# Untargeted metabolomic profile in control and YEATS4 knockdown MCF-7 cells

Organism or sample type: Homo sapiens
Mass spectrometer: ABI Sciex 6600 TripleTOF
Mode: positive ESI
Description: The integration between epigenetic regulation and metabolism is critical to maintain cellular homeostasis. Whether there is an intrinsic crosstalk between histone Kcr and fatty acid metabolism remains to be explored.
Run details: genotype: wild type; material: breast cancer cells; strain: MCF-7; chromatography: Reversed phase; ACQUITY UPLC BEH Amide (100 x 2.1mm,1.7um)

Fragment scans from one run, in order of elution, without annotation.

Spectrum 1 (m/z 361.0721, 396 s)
60.046:56 70.065:75 84.080:38 102.060:38 112.098:38 115.083:38 116.077:38 122.073:75 129.108:38 130.055:56 136.064:56 147.117:56 158.098:75 175.126:56 187.110:94 215.119:100 302.145:56 313.171:56

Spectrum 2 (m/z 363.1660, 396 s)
44.050:7 84.047:40 86.026:7 100.077:7 101.075:11 102.058:100 106.051:18 115.089:11 129.068:27 130.050:7 141.070:14 145.067:7 159.080:14 170.055:11 187.077:18 199.078:14 215.115:7 217.088:40

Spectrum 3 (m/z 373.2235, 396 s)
70.068:10 84.082:29 116.071:8 127.086:4 129.108:100 175.121:4 181.107:4 216.145:7 240.140:11 244.046:8 251.073:4 276.161:4 278.082:6 279.074:6 296.088:4 328.067:12

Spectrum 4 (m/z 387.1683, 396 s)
70.065:5 86.100:8 125.008:5 184.079:100

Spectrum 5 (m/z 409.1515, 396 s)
56.915:5 86.095:20 104.085:5 110.017:5 130.050:5 133.053:5 146.986:36 156.078:5 169.055:5 175.165:5 178.986:5 181.104:5 184.081:25 185.095:5 226.077:100 350.074:15 368.037:15 409.149:15

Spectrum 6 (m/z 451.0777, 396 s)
61.916:50 96.062:50 116.056:50 129.092:50 140.121:50 153.111:100 161.189:50 181.810:50 184.081:50 226.075:100 232.032:50 255.998:50 267.734:50 296.969:50 312.060:100 322.103:50 332.145:50 346.044:100

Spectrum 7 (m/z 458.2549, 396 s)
70.065:2 112.089:2 115.092:3 116.070:6 129.104:2 130.056:1 169.065:3 172.115:2 197.110:24 255.158:2 283.150:3 308.145:3 315.184:3 343.185:13 361.197:12 399.196:3 440.246:3 458.255:100

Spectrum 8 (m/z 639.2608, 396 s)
330.092:10 331.116:32 332.084:7 343.182:22 361.200:7 458.249:100 566.499:7 621.317:7

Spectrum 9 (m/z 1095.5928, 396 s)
56.996:4 72.952:4 83.878:4 118.061:4 186.841:4 190.788:4 200.241:4 214.020:4 240.905:4 274.228:4 282.052:4 330.084:4 331.132:4 335.285:4 361.021:4 381.710:4 465.462:4 1095.593:100

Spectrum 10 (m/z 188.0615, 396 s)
55.003:15 58.068:30 62.931:15 69.071:30 70.062:15 72.081:100 78.916:15 79.957:15 84.086:15 97.071:15 99.060:15 100.080:30 104.954:15 112.114:30 114.093:15 127.871:15 146.930:30 149.046:15

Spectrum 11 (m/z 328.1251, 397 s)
57.072:14 70.064:100 98.990:14 110.072:14 116.077:9 156.085:9 171.084:9 185.097:19 199.076:14 209.057:9 213.126:9 231.113:19 236.133:9 239.074:14 266.079:14 283.098:9 310.063:9 325.111:9

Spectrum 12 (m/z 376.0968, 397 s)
70.070:100 86.099:100 110.082:50 115.077:50 123.072:50 130.061:50 132.847:50 151.057:100 181.062:50 183.116:50 185.095:50 188.036:100 199.046:50 204.080:50 210.044:50 214.149:50 215.146:50 266.088:100

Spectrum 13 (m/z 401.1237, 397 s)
58.065:14 70.065:14 97.037:14 98.993:28 112.092:14 115.092:14 116.074:14 120.959:14 155.019:100 173.025:41 211.041:28 229.060:28 234.981:41 250.098:28 272.073:28 286.164:41 291.018:28 342.917:28

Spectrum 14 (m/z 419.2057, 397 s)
60.050:4 70.067:9 85.108:4 88.040:5 112.092:5 116.080:4 130.052:5 149.029:4 158.102:9 175.124:30 199.082:4 212.102:4 227.071:14 230.122:5 255.120:5 273.133:25 401.192:7 419.208:100

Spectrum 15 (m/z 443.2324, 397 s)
53.073:19 68.906:19 70.068:56 78.103:19 85.057:19 88.040:19 108.970:19 112.089:19 116.071:38 175.126:38 199.116:38 217.129:100 227.109:75 273.131:38 328.167:56 383.040:38 419.203:56 430.858:38

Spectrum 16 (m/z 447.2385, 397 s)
70.067:3 85.102:2 102.058:4 112.089:4 116.073:3 126.060:3 158.096:4 175.126:21 226.125:3 252.105:2 255.106:3 269.137:7 287.144:12 332.163:4 385.200:3 403.213:7 429.232:4 447.236:100

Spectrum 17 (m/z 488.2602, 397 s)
70.065:17 120.072:9 141.108:13 143.090:9 169.099:21 175.126:13 185.097:9 201.096:13 240.145:13 244.147:9 249.121:9 255.104:9 258.125:9 287.144:13 341.191:17 447.242:56 470.250:13 488.262:100

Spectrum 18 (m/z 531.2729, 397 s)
47.025:11 64.967:11 70.065:11 88.040:11 90.877:11 128.843:11 141.085:11 169.101:11 175.124:11 184.085:22 229.060:11 239.272:11 240.138:11 316.103:22 317.206:22 401.034:43 488.266:43 531.267:100

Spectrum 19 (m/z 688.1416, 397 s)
40.029:33 45.017:33 49.024:33 53.005:33 65.926:33 130.047:33 148.051:33 154.119:33 164.062:33 175.165:67 185.130:33 187.940:33 201.108:33 250.094:67 531.267:100 536.052:100 671.099:100 688.146:100

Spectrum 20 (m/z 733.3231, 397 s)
617.330:5 635.349:100 688.419:5 733.318:53

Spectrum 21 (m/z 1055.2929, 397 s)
125.890:17 176.018:17 206.828:17 245.761:17 250.294:17 252.161:17 252.270:17 268.706:17 293.199:17 296.118:17 340.122:17 344.381:33 365.892:17 377.229:17 635.338:83 733.348:100 915.633:33 1055.278:83

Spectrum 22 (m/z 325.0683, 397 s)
61.960:18 76.040:18 84.052:18 85.028:18 92.018:18 97.030:36 99.056:36 100.023:18 110.063:18 130.058:71 131.060:18 177.043:36 179.037:100 181.068:54 195.085:36 233.054:36 235.261:36 298.820:71

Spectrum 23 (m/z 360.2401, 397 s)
45.037:25 70.065:50 84.082:25 85.033:75 88.079:75 91.040:50 95.062:25 97.037:25 98.042:25 99.047:25 124.026:25 127.043:75 128.096:25 129.109:50 133.067:25 145.053:50 157.098:25 204.144:100

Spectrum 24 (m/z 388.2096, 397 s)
70.070:16 71.088:23 72.081:16 88.044:16 100.039:31 111.047:23 112.087:16 116.074:16 129.060:75 158.103:16 172.073:16 173.101:16 175.123:61 180.078:16 184.076:31 210.101:23 255.122:39 388.215:100

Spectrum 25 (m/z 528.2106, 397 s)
70.050:20 136.079:20 146.052:20 152.827:20 157.073:20 171.084:40 176.899:20 185.091:20 195.065:20 206.062:20 213.091:100 215.934:20 231.106:20 232.058:20 250.103:40 298.106:80 388.198:40 510.099:40

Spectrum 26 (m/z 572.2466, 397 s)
72.080:6 106.987:6 110.057:6 163.065:43 197.001:6 202.003:6 209.110:6 211.147:6 213.089:12 243.140:6 244.169:6 251.220:6 260.284:6 282.002:6 295.115:100 368.048:12 374.953:12 455.756:12

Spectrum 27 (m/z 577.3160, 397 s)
44.968:29 110.079:14 110.955:14 116.968:14 156.816:14 163.070:14 173.795:14 179.059:14 199.114:14 232.939:14 247.217:14 270.131:14 295.115:29 302.004:14 308.101:14 342.293:14 572.253:29 577.317:100

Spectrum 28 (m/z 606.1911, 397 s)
85.919:6 171.082:42 180.095:6 186.183:6 258.066:13 260.064:6 273.728:6 291.226:6 298.104:6 366.260:6 411.085:6 414.236:6 427.100:13 436.110:13 437.376:6 482.760:13 577.348:13 606.197:100

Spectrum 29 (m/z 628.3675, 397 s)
127.962:10 133.985:10 151.062:10 155.019:10 157.119:10 162.029:10 163.895:10 176.965:10 228.926:10 232.090:10 296.117:10 306.069:10 319.169:10 330.186:10 331.093:10 365.720:10 606.210:20 628.364:100

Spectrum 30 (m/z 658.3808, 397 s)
74.058:33 127.849:33 143.055:67 145.069:33 160.133:33 169.794:33 204.098:100 229.138:33 233.106:33 257.128:33 258.755:33 274.100:67 330.082:67 351.111:67 352.078:67 414.231:67 504.304:67 628.382:67

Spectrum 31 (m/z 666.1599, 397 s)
124.045:13 136.062:19 165.083:6 204.078:6 207.967:6 232.103:6 250.098:13 260.268:6 302.057:13 348.089:13 398.090:13 400.039:19 424.149:13 428.045:13 496.069:13 514.075:52 649.139:100 658.366:13

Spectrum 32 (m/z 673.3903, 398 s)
70.055:3 125.124:3 211.261:3 247.167:3 270.920:3 276.074:7 299.287:3 302.048:3 303.346:3 322.103:3 324.985:3 333.935:3 514.071:10 543.283:7 629.362:7 649.160:7 666.439:7 673.383:100

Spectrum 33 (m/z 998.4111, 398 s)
178.873:4 215.195:4 230.959:4 263.322:4 299.990:4 305.811:4 331.086:4 338.047:4 340.706:4 346.057:4 348.060:4 377.941:4 388.996:4 412.839:4 673.405:17 707.282:9 995.326:9 998.401:100

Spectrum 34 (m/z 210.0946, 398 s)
41.040:50 41.987:21 43.918:21 44.033:21 57.033:25 59.050:100 70.064:25 74.024:25 75.004:25 88.077:25 95.067:25 100.078:25 106.088:25 110.079:100 148.048:25 149.897:21 164.106:25 175.093:25

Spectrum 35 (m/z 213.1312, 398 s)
70.068:100 116.074:8

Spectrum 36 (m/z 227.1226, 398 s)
83.062:5 95.062:9 110.075:100 122.073:9 156.081:13 164.088:5

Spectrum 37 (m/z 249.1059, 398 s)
56.050:22 70.067:11 74.061:28 83.064:17 84.049:11 93.047:11 95.063:17 102.056:11 110.075:100 112.035:11 122.076:22 132.061:11 140.071:17 156.086:11 164.086:17 172.067:11 178.058:11 231.093:11

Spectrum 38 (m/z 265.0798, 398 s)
81.048:11 122.074:100 144.053:20 223.983:12

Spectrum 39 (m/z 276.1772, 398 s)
44.052:4 60.057:14 70.068:100 84.046:12 88.079:4 102.058:7 112.092:14 115.091:6 116.074:6 147.078:4 158.096:14 175.123:16 215.121:4 259.153:7 276.177:15

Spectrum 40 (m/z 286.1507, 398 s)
70.067:100 71.054:4 77.016:4 86.061:47 96.958:4 107.055:4 110.076:8 111.082:4 114.056:8 116.074:8 129.072:8 158.100:8 166.067:8 175.121:8 185.040:8 189.095:52 242.115:8 254.077:8

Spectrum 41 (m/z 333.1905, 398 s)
60.046:32 84.082:73 101.110:6 102.055:16 112.043:24 129.106:100 130.092:48 136.065:24 137.069:7 141.110:6 147.115:38 169.065:10 186.129:19 187.114:12 204.142:51 291.176:6 297.168:8 333.191:11

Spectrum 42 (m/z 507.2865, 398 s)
60.048:14 84.083:29 112.047:14 118.089:14 126.063:22 129.108:14 130.092:22 136.064:14 138.061:14 144.070:22 147.115:14 159.118:29 168.066:14 186.085:46 187.112:100 204.094:36 304.203:14 507.288:22

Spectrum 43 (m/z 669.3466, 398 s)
84.039:10 103.953:10 116.048:10 126.058:31 138.051:10 139.127:10 141.882:10 159.121:10 160.058:10 186.079:21 187.110:41 198.058:10 201.120:10 204.092:100 304.196:71 366.155:79 507.288:52 669.352:31

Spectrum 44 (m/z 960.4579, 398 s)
204.096:25 292.117:8 304.196:33 366.147:11 507.288:100 657.260:39 669.338:23 960.446:39

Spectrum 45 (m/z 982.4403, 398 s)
165.029:1 193.887:1 204.098:3 222.136:1 304.191:4 330.089:2 364.289:2 366.153:2 454.176:2 466.259:2 507.285:15 657.260:6 669.349:5 675.124:2 691.320:7 960.450:10 979.388:2 982.447:100

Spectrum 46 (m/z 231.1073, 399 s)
70.068:100

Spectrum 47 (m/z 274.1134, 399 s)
56.051:5 70.070:5 84.044:18 99.057:19 102.056:7 116.070:7 125.072:68 127.056:5 128.040:5 135.056:7 145.060:7 153.076:12 158.096:10 169.066:100 171.082:48 181.066:12 199.082:32 227.120:7

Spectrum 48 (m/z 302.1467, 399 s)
70.067:100 84.047:5 127.091:15 134.052:5 141.108:12 155.084:5 245.123:5

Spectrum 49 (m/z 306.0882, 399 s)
74.064:52 76.040:31 83.063:11 84.047:47 85.042:35 92.017:14 112.040:37 113.037:19 129.069:14 130.053:91 131.049:70 160.014:14 169.066:14 177.038:100 181.066:23 185.042:19 186.024:20 243.050:16

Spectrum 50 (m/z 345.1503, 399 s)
70.067:100 74.063:9 76.047:9 84.044:9 85.043:9 116.070:9 130.053:21 152.036:17 155.086:13 177.040:17 199.022:36 253.032:17 279.076:13 283.053:17 296.096:13 300.075:13 310.058:66 328.068:21

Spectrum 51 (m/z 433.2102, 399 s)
60.047:13 70.067:52 71.086:26 126.063:39 133.069:13 143.120:13 175.150:13 179.212:13 185.105:13 186.073:13 195.075:13 203.055:13 204.084:26 213.096:52 230.122:100 313.159:26 328.070:26 433.207:39

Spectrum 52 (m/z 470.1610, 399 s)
70.064:7 84.086:7 112.088:7 129.104:18 213.126:100 227.113:7 238.080:7 240.147:7 295.108:39 298.021:7 323.097:31 337.202:7 341.227:7 346.052:7 355.202:7 386.116:7 434.138:7 452.148:7

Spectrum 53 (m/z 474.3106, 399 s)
60.081:2 70.067:2 74.064:2 84.084:2 116.077:2 129.106:11 130.092:4 143.122:2 171.117:2 175.143:2 189.163:12 199.122:2 213.141:2 230.156:5 263.146:2 295.105:2 323.183:6 474.311:100

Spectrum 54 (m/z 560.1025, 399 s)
97.034:4 136.065:100 232.092:6 330.074:4 348.079:76 428.054:23 474.308:21 524.090:4

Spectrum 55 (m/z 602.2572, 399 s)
70.067:6 97.030:6 136.065:10 213.098:6 240.105:6 258.116:16 280.108:6 327.131:65 344.149:6 345.151:6 348.087:6 399.235:10 407.256:10 408.254:16 428.051:10 456.179:18 584.254:13 602.252:100

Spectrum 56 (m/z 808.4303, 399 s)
50.023:1 198.068:1 200.777:1 213.098:1 233.896:1 241.117:1 254.944:1 258.125:1 280.101:2 288.926:1 327.129:3 399.227:1 432.327:1 452.808:1 456.164:1 602.245:3 805.892:2 808.427:100

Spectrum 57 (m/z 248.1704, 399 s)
56.050:19 57.035:9 58.068:9 71.059:9 74.061:28 84.086:100 85.026:9 87.059:19 97.041:19 98.099:9 98.983:9 100.066:9 101.075:9 129.106:47 130.092:47 147.122:19 150.029:19 226.187:19

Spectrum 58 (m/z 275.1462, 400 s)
60.058:14 70.067:100 71.051:20 72.084:14 84.079:14 88.078:20 95.064:14 97.080:14 99.057:14 112.090:27 116.076:27 130.101:20 140.085:20 152.074:20 158.100:20 175.126:27 198.082:20 275.146:20

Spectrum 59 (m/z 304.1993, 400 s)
70.067:50 72.086:25 74.009:25 83.060:25 84.048:100 86.100:50 111.119:50 129.021:75 130.056:50 137.021:50 156.081:50 165.020:50 173.098:50 184.079:50 185.049:50 211.025:100 286.064:75 304.199:100

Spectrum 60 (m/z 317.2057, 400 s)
46.066:40 60.058:40 70.067:60 72.084:20 88.091:20 90.876:20 91.057:20 94.896:20 99.059:20 104.108:20 112.086:20 113.075:20 147.083:100 158.102:40 175.126:60 229.138:60 246.171:40 317.203:60

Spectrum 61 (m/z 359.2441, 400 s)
67.047:6 70.068:100 84.046:6 87.069:6 88.078:71 100.035:6 101.069:6 115.059:6 116.074:12 127.094:6 129.112:6 130.058:12 130.169:6 133.061:12 141.108:12 147.083:18 261.073:12 296.098:12

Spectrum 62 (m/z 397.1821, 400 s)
70.068:5 100.080:100 136.065:7 250.112:5

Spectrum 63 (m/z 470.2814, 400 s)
70.069:6 100.080:12 129.111:12 130.053:6 156.086:6 176.070:6 208.069:9 213.128:100 225.133:6 227.116:6 238.074:6 240.140:6 244.142:6 245.076:6 295.103:19 323.095:9 337.200:12 355.210:9

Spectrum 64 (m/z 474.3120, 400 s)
60.083:3 70.065:4 84.086:4 129.106:22 130.098:3 143.160:3 155.124:3 171.112:3 189.167:5 212.149:3 213.128:5 230.159:17 244.182:3 264.159:3 286.150:3 295.105:3 323.178:5 474.308:100

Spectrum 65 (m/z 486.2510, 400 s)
70.064:11 100.022:4 115.092:7 116.076:11 129.108:7 255.115:14 258.123:7 272.179:11 323.188:7 325.152:7 343.190:7 371.182:20 374.058:7 389.196:14 454.802:7 468.298:7 474.321:30 486.252:100

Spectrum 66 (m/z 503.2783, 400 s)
70.064:12 98.044:6 112.089:6 114.062:6 131.087:12 161.816:6 175.123:6 189.865:12 199.084:6 216.099:6 242.901:6 243.050:6 245.131:6 259.070:6 300.160:12 468.228:12 486.227:18 503.279:100

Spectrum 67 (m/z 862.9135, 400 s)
61.943:13 68.060:13 116.916:13 139.850:13 161.168:13 241.294:13 294.157:13 333.171:13 370.230:13 376.792:13 383.984:13 389.071:13 402.234:13 474.256:26 485.273:13 497.294:13 503.276:26 862.908:100

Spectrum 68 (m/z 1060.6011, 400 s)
117.962:5 132.988:5 156.020:5 173.827:5 191.202:5 196.915:5 310.018:5 323.105:5 323.899:5 330.082:10 385.031:5 389.004:5 399.033:5 449.715:5 462.773:5 862.929:10 863.412:10 1060.599:100

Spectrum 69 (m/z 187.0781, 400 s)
40.921:50 41.944:43 44.023:43 46.053:50 47.977:50 60.061:50 80.052:100 83.059:50 84.051:100 88.025:50 98.990:50 101.002:50 107.071:50 130.053:50 142.036:50 153.062:50 159.055:50 183.102:50

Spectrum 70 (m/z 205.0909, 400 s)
84.047:100 102.059:18 130.053:16 148.065:6

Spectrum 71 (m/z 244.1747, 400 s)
84.083:100 116.071:5 185.101:7

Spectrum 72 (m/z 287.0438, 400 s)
69.071:20 70.068:100 74.978:20 83.064:20 84.083:40 86.057:20 110.076:20 114.043:20 114.994:20 116.073:40 129.071:100 130.095:40 137.028:20 142.029:20 151.031:20 156.021:40 167.979:20 212.007:40

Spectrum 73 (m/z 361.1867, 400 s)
70.030:6 72.046:6 84.083:96 88.042:68 100.040:25 101.113:8 102.059:6 116.077:6 129.109:71 130.090:100 147.115:68 184.114:8 226.125:36 244.146:8 245.118:8 262.148:23 343.159:8 361.186:49

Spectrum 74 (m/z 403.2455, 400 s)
70.067:71 84.084:71 88.042:36 96.085:18 102.093:18 112.092:18 116.076:36 129.100:18 130.093:36 141.110:18 147.124:18 155.089:18 156.139:18 158.070:18 160.042:36 175.126:54 269.141:36 403.243:100
